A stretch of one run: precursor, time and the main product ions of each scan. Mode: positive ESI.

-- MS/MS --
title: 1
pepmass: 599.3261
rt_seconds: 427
Peak m/z,I(rel)
175.1420,1
186.0891,1
217.1102,1
226.9597,1
260.1655,7
261.1622,1
275.0783,1
286.1835,1
288.1910,1
312.1876,1
359.3118,1
401.4412,1
424.8386,1
475.2458,1
491.2658,1
505.2630,1
506.2874,1
584.3195,1
597.3345,1
599.3270,100

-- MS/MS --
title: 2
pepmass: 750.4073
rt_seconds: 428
Peak m/z,I(rel)
136.0147,4
158.9577,4
173.0773,6
270.9810,8
288.2036,3
299.0166,3
327.2317,3
328.1202,3
342.8540,3
413.2736,5
451.2787,4
521.2310,6
547.1779,3
578.6782,5
597.2877,4
693.3514,8
695.3555,12
709.3820,100
710.3926,34
711.3782,23
712.3954,9
747.4133,3

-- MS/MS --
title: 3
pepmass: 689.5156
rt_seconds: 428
Peak m/z,I(rel)
118.1270,4
148.0993,4
158.9496,4
203.1319,4
226.9499,3
246.1521,4
247.1231,6
266.9666,6
286.1763,8
302.1996,5
430.8907,4
618.5024,4
619.5192,3
643.6276,3
687.5803,5
689.5248,100

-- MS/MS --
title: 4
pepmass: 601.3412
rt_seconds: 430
Peak m/z,I(rel)
102.1241,1
226.9540,2
235.0687,1
288.2018,2
302.1777,1
315.1796,1
449.2231,1
502.4445,1
510.6220,1
560.4993,1
598.9028,2
599.3252,49
601.3430,100

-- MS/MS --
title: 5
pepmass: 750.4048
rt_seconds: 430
Peak m/z,I(rel)
158.9578,4
172.1087,6
173.0772,7
226.0482,4
227.1517,4
260.1630,4
271.9790,5
316.3009,4
331.1618,4
343.2321,4
387.3396,4
447.1584,4
653.3137,8
672.4545,4
693.3539,8
694.3554,11
695.3445,7
696.3433,5
709.3821,100
710.3870,47
711.3848,52
712.3806,12

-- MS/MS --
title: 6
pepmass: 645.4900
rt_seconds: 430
Peak m/z,I(rel)
601.3430,100
602.3456,65
603.3452,15
604.3492,4
619.3587,3
624.1929,2
645.4911,25

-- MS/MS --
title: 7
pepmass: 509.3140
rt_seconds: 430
Peak m/z,I(rel)
230.0527,12
252.8884,11
290.9699,9
371.1774,11
377.1948,11
459.3312,11
465.3434,10
466.3062,11
467.3507,5
507.4149,10
509.3188,100

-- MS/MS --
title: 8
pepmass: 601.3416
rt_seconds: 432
Peak m/z,I(rel)
111.1126,2
140.9654,3
158.9658,2
205.0078,2
208.9328,2
256.9696,2
261.1763,3
291.1112,2
309.1093,3
371.9023,2
395.1948,2
415.4575,3
430.9885,2
432.9076,3
433.8334,2
462.3416,3
524.4999,3
561.4201,2
562.5233,2
598.8849,2
599.3308,21
601.3416,100

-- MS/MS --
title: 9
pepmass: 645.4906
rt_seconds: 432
Peak m/z,I(rel)
120.0608,18
173.0730,11
175.9444,12
226.9596,6
260.1866,8
261.1660,12
273.1998,13
274.1805,7
284.2715,8
286.2110,9
371.1651,7
409.1411,8
439.2407,11
440.2031,8
472.2491,6
601.3443,100
602.3430,30
603.3374,15
618.6313,10
643.5345,8
643.9513,9
645.4952,39

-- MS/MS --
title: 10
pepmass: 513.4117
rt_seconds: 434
Peak m/z,I(rel)
242.9214,4
355.9710,5
371.3152,7
455.2804,4
510.3602,4
511.4162,3
513.4105,100

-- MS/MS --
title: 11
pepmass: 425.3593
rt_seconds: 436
Peak m/z,I(rel)
228.9025,11
322.1419,6
392.2605,9
407.2845,14
422.2393,5
423.3293,60
425.3576,100

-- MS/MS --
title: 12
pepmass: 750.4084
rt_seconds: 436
Peak m/z,I(rel)
271.0953,5
289.1880,4
315.0649,3
328.2343,3
346.8537,3
358.2357,3
387.2267,3
393.1427,4
407.2845,4
486.9040,4
617.5142,3
631.4410,5
655.3047,3
657.3624,3
693.3425,12
694.3535,5
695.3376,4
709.3796,100
710.3898,26
711.3856,41
712.3725,21
748.4666,4

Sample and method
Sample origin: Pseudomonas aeruginosa
Acquired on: microTOF LC
Sample: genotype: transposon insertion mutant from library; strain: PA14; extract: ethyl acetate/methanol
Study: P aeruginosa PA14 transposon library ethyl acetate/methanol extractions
